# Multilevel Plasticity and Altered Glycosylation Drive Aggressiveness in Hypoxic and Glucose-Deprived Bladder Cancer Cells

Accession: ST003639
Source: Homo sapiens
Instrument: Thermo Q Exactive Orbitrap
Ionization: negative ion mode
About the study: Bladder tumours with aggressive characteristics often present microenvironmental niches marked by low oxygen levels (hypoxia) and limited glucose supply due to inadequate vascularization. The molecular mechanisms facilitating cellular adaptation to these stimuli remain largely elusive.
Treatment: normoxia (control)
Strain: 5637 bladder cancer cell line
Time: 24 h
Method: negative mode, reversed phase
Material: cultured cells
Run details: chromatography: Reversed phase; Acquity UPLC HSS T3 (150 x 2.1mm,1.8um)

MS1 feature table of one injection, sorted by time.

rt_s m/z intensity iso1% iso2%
940 136.8715 3.3e5 - -
940 308.9418 3.2e5 - -
940 230.7667 2.8e5 - -
940 448.8547 2.6e5 - -
940 325.8341 2.6e5 - -
940 346.9383 2.2e5 - -
940 366.9121 2.1e5 - -
940 290.9013 2.1e5 - -
940 374.9330 1.9e5 - -
940 298.9370 1.8e5 - -
940 317.8993 1.8e5 - -
940 226.9980 1.6e5 - -
940 257.9546 1.6e5 - -
940 359.8990 1.6e5 - -
940 446.8631 1.5e5 - -
940 342.9165 1.4e5 - -
940 355.8963 1.3e5 - -
940 330.8940 1.3e5 - -
940 296.8405 1.3e5 - -
940 508.8330 1.3e5 - -
940 159.9463 1.2e5 - -
940 176.8577 1.2e5 - -
941 356.8935 5.9e5 - -
941 229.9594 5.8e5 - -
941 218.9705 5.5e5 - -
941 338.9174 5.5e5 - -
941 118.0082 5.3e5 - -
941 185.9494 4.9e5 - -
941 162.9825 4.8e5 - -
941 340.9213 4.8e5 - -
941 190.9751 4.6e5 - -
941 310.8579 4.3e5 - -
941 278.9503 4.0e5 - -
941 267.9220 3.9e5 - -
941 236.9689 3.7e5 - -
941 232.7643 3.7e5 - -
941 297.8390 3.4e5 - -
941 270.9424 3.3e5 - -
941 326.8310 3.1e5 - -
941 352.8714 3.0e5 - -
941 378.8756 2.8e5 - -
941 234.7617 2.7e5 - -
941 420.8598 2.6e5 - -
941 358.8886 2.5e5 - -
941 224.9511 2.3e5 - -
941 380.9137 2.3e5 - -
941 268.9536 2.2e5 - -
941 180.8614 2.1e5 - -
941 175.9203 1.9e5 - -
941 312.8551 1.9e5 - -
941 300.9033 1.8e5 - -
941 90.9970 1.6e5 - -
941 266.8859 1.6e5 - -
941 312.9259 1.4e5 - -
941 406.8209 1.4e5 - -
941 154.9594 1.3e5 - -
941 379.8695 1.3e5 - -
941 232.9150 1.3e5 - -
941 294.8798 1.3e5 - -
941 248.8877 1.2e5 - -
941 370.9109 1.2e5 - -
941 104.9529 9.7e4 - -
942 128.8773 5.9e5 - -
942 267.9719 5.8e5 - -
942 328.8983 5.1e5 - -
942 212.9581 4.6e5 - -
942 196.9438 4.4e5 - -
942 194.9897 4.3e5 - -
942 170.8330 3.9e5 - -
942 176.9983 3.8e5 - -
942 140.9534 3.5e5 - -
942 87.0077 3.2e5 - -
942 192.9934 2.9e5 - -
942 368.8446 2.7e5 - -
942 168.8359 2.6e5 - -
942 310.9224 2.6e5 - -
942 146.0034 2.5e5 - -
942 248.9130 2.4e5 - -
942 268.9195 2.3e5 - -
942 226.9814 2.1e5 - -
942 316.8021 2.1e5 - -
942 201.9940 2.1e5 - -
942 249.9113 1.9e5 - -
942 348.9291 1.8e5 - -
942 173.9983 1.7e5 - -
942 266.9528 1.4e5 - -
942 174.8650 1.3e5 - -
942 236.9418 1.3e5 - -
942 176.9788 1.3e5 - -
942 281.0108 1.3e5 - -
942 288.9280 1.2e5 - -
942 149.0030 1.2e5 - -
942 406.8704 1.2e5 - -
942 352.9062 1.1e5 - -
943 300.8910 5.7e5 - -
943 161.8841 3.2e5 - -
943 396.8391 3.1e5 - -
943 195.8551 2.8e5 - -
943 270.9299 2.8e5 - -
943 242.9347 2.3e5 - -
943 188.9491 2.0e5 - -
943 259.9344 2.0e5 - -
943 284.9185 1.9e5 - -
943 220.9884 1.8e5 - -
943 368.9160 1.6e5 - -
943 207.9656 1.6e5 - -
943 198.9409 1.5e5 - -
943 367.8470 1.5e5 - -
943 148.9838 1.4e5 - -
943 141.9591 1.4e5 - -
943 396.8734 1.4e5 - -
943 178.9927 1.3e5 - -
943 260.9325 1.1e5 - -
943 408.7900 9.8e4 - -
945 179.0431 4.5e5 - -
945 170.9458 3.1e5 - -
945 164.8356 2.6e5 - -
945 206.9832 2.3e5 - -
945 202.9396 2.1e5 - -
945 206.9176 2.1e5 - -
945 234.9793 1.7e5 - -
945 245.9511 1.7e5 - -
945 240.9238 1.5e5 - -
945 135.0444 1.4e5 - -
945 255.9479 1.3e5 - -
945 258.9527 1.0e5 - -
945 290.8622 9.4e4 - -
946 240.8794 6.0e5 - -
946 197.8523 2.9e5 - -
946 192.9105 2.3e5 - -
946 242.8763 2.1e5 - -
946 172.8300 1.8e5 - -
946 370.8387 1.7e5 - -
946 199.8499 1.6e5 - -
946 310.8388 1.5e5 - -
946 312.9135 1.3e5 - -
946 278.9434 1.3e5 - -
946 336.8809 1.2e5 - -
946 191.9553 1.2e5 - -
946 299.8941 1.1e5 - -
946 188.8615 1.0e5 - -
947 246.9658 2.6e5 - -
947 269.9368 1.8e5 - -
947 227.9524 1.5e5 - -
947 215.8800 1.5e5 - -
947 242.9175 1.4e5 - -
947 268.8749 1.3e5 - -
947 317.8231 1.3e5 - -
947 264.9641 1.2e5 - -
947 321.8731 1.2e5 - -
947 327.8485 1.2e5 - -
947 181.9170 1.1e5 - -
947 151.9040 9.2e4 - -
949 267.8994 4.3e5 - -
949 219.9300 1.6e5 - -
949 435.8226 1.3e5 - -
949 405.8647 1.3e5 - -
949 178.9585 1.2e5 - -
949 354.8679 1.2e5 - -
949 193.9935 9.9e4 - -
949 178.9235 8.7e4 - -
950 223.9631 2.8e5 - -
950 335.8998 2.6e5 - -
950 144.9912 1.5e5 - -
950 238.9159 1.4e5 - -
950 505.8024 1.4e5 - -
950 265.8958 1.2e5 - -
950 469.7992 1.1e5 - -
950 347.8494 9.7e4 - -
951 205.9158 2.9e5 - -
951 139.9775 1.8e5 - -
951 395.8308 1.6e5 - -
951 281.8848 1.1e5 - -
951 379.8220 1.0e5 - -
952 252.9972 3.0e5 - -
952 369.8743 2.8e5 - -
952 363.8939 2.3e5 - -
952 247.9242 2.0e5 - -
952 285.8777 1.6e5 - -
952 445.8136 1.2e5 - -
952 512.7585 1.0e5 - -
952 413.8419 1.0e5 - -
952 482.8131 8.3e4 - -
954 367.8365 6.4e5 - -
954 397.8694 2.5e5 - -
954 484.7631 1.8e5 - -
954 170.9414 1.5e5 - -
954 178.9947 1.3e5 - -
954 104.9198 9.1e4 - -
954 196.9717 8.7e4 - -
955 339.8414 2.9e5 - -
955 284.9015 2.5e5 - -
955 169.9685 2.4e5 - -
955 246.9426 1.8e5 - -
955 179.0050 1.6e5 - -
955 221.9051 1.6e5 - -
955 424.8188 1.3e5 - -
955 346.8420 1.2e5 - -
955 384.8265 1.2e5 - -
955 207.9399 1.1e5 - -
955 289.8546 1.0e5 - -
955 265.8782 9.7e4 - -
955 277.9047 8.6e4 - -
955 165.9145 8.3e4 - -
955 113.0235 7.9e4 - -
955 492.7728 7.6e4 - -
956 392.8475 2.2e5 - -
956 469.7821 1.3e5 - -
956 236.9138 1.2e5 - -
956 307.8908 1.1e5 - -
956 365.8405 1.0e5 - -
956 463.7692 9.9e4 - -
956 212.8973 9.1e4 - -
958 424.7848 5.3e5 - -
958 396.7902 4.4e5 - -
958 338.8333 3.0e5 - -
958 367.7871 2.5e5 - -
958 257.8825 2.0e5 - -
958 271.8883 1.7e5 - -
958 171.9041 1.3e5 - -
958 198.9025 1.0e5 - -
958 165.9021 8.6e4 - -
958 178.9943 7.7e4 - -
959 395.7819 6.2e5 - -
959 153.9119 3.6e5 - -
959 145.9302 3.5e5 - -
959 498.7857 3.3e5 - -
959 268.8254 2.2e5 - -
959 366.8285 2.1e5 - -
959 208.9312 2.0e5 - -
959 265.9159 1.4e5 - -
959 135.9012 1.3e5 - -
959 356.8435 1.3e5 - -
959 263.8665 1.2e5 - -
959 440.8292 9.8e4 - -
959 159.9299 9.3e4 - -
959 302.8992 8.1e4 - -
959 270.8224 8.0e4 - -
959 223.9025 7.8e4 - -
960 322.8642 1.5e5 - -
960 244.9141 1.2e5 - -
960 207.9414 1.2e5 - -
960 155.9091 1.2e5 - -
960 412.7720 1.1e5 - -
962 135.9458 6.2e5 - -
962 276.8587 2.8e5 - -
962 295.8443 2.0e5 - -
962 296.8647 1.8e5 - -
962 302.8212 1.8e5 - -
962 197.9637 1.6e5 - -
962 441.7750 1.3e5 - -
962 414.7566 1.1e5 - -
962 513.7176 9.8e4 - -
962 385.7533 9.6e4 - -
962 448.7518 9.1e4 - -
962 422.7895 8.9e4 - -
962 532.7663 8.7e4 - -
963 178.9704 4.5e5 - -
963 273.8678 3.4e5 - -
963 301.8628 2.5e5 - -
963 384.8391 1.6e5 - -
963 515.7754 1.6e5 - -
963 169.8976 1.5e5 - -
963 393.7864 1.4e5 - -
963 541.7118 1.2e5 - -
963 419.7487 1.1e5 - -
963 274.8758 1.1e5 - -
963 180.9397 9.3e4 - -
963 525.7391 7.7e4 - -
963 97.9585 6.6e4 - -
964 330.8163 4.5e5 - -
964 158.9345 1.4e5 - -
964 359.8176 9.8e4 - -
964 132.9222 9.8e4 - -
964 380.8168 9.5e4 - -
964 285.8178 8.0e4 - -
965 269.9072 1.9e5 - -
965 358.8112 1.8e5 - -
965 211.8925 1.4e5 - -
965 281.8759 1.2e5 - -
965 391.8031 1.1e5 - -
965 183.8769 1.0e5 - -
965 197.8856 8.7e4 - -
965 312.8162 8.6e4 - -
965 380.7988 6.9e4 - -
965 381.8011 6.6e4 - -
967 313.8136 6.3e5 - -
967 247.8396 3.3e5 - -
967 526.7487 1.3e5 - -
967 239.8882 6.6e4 - -
968 278.8808 1.1e5 - -
968 198.8808 1.0e5 - -
968 121.9059 9.5e4 - -
968 233.8801 7.9e4 - -
968 368.7960 7.0e4 - -
968 230.9642 6.2e4 - -
969 175.9779 1.7e5 - -
969 248.8478 1.1e5 - -
969 203.8587 9.4e4 - -
969 230.8782 8.9e4 - -
969 236.9305 6.6e4 - -
971 218.8858 1.4e5 - -
971 311.8189 1.1e5 - -
971 388.8168 1.0e5 - -
971 309.8699 8.3e4 - -
971 192.9936 6.8e4 - -
972 198.9065 8.8e4 - -
972 327.8784 7.5e4 - -
973 150.9888 1.2e5 - -
973 153.8935 7.0e4 - -
975 204.9317 2.0e5 - -
975 231.8543 9.5e4 - -
975 98.9634 8.6e4 - -
975 322.8526 6.3e4 - -
976 222.8982 7.9e4 - -
976 75.0076 6.2e4 - -
976 151.9408 6.0e4 - -
977 194.9276 1.2e5 - -
977 303.7848 7.9e4 - -
979 137.0349 6.0e4 - -
980 248.9134 7.2e4 - -
980 294.8802 6.1e4 - -
981 178.9534 1.8e5 - -
981 179.0039 1.6e5 - -
981 365.8852 7.6e4 - -
981 184.9630 6.9e4 - -
981 129.8665 6.6e4 - -
983 178.9709 2.2e5 - -
983 213.8971 8.9e4 - -
983 427.7860 7.1e4 - -
984 164.9472 9.6e4 - -
984 174.9474 6.7e4 - -
984 436.8180 6.6e4 - -
984 381.8010 6.4e4 - -
985 233.9473 8.3e4 - -
985 275.9181 7.6e4 - -
986 123.0080 8.1e4 - -
986 172.1419 5.3e4 - -
988 541.7119 8.6e4 - -
988 242.8768 7.2e4 - -
989 245.8601 1.2e5 - -
989 309.8609 8.3e4 - -
989 100.9525 7.5e4 - -
989 264.9148 5.9e4 - -
990 226.9813 6.4e4 - -
992 395.8305 6.2e4 - -
994 188.8530 7.6e4 - -
994 161.9326 6.0e4 - -
996 269.9368 8.0e4 - -
996 414.7563 5.7e4 - -
997 150.9885 9.2e4 - -
998 150.9713 1.6e5 - -
998 207.9136 1.3e5 - -
998 96.9537 1.1e5 - -
998 310.8720 9.6e4 - -
998 207.9410 8.3e4 - -
998 482.8129 6.5e4 - -
998 174.8650 6.1e4 - -
1001 261.8761 5.8e4 - -
1002 178.9656 4.4e5 - -
1002 424.8189 7.9e4 - -
1002 408.7917 6.7e4 - -
1002 236.9305 6.1e4 - -
1004 207.9477 1.4e5 - -
1004 174.9688 1.2e5 - -
1004 190.9430 8.0e4 - -
1004 224.9273 6.0e4 - -
1005 178.9902 5.0e5 - -
1005 150.9927 1.8e5 - -
1005 96.9646 1.3e5 - -
1005 146.9479 7.3e4 - -
1005 303.7848 6.4e4 - -
1006 445.8135 6.3e4 - -
1006 182.9667 6.2e4 - -
1008 188.8531 7.8e4 - -
1008 165.9022 6.4e4 - -
1008 144.1105 6.3e4 - -
1009 174.9422 1.0e5 - -
1010 289.9383 5.6e4 - -
1012 178.9627 3.6e5 - -
1012 197.8856 8.6e4 - -
1012 92.9189 6.6e4 - -
1012 226.9814 6.3e4 - -
1012 135.9012 6.2e4 - -
1013 176.9607 8.7e4 - -
1013 174.9637 6.2e4 - -
1013 167.8816 5.8e4 - -
1016 150.9763 9.1e4 - -
1016 321.8733 6.6e4 - -
1016 218.9637 5.8e4 - -
1017 212.9161 7.1e4 - -
1017 454.8055 7.0e4 - -
1017 210.9409 6.0e4 - -
1018 252.9041 6.8e4 - -
1018 100.9525 6.1e4 - -
1020 124.9828 6.5e4 - -
1020 484.7630 6.3e4 - -
1021 322.8641 6.3e4 - -
1022 96.9645 7.4e4 - -
1022 277.9046 6.2e4 - -
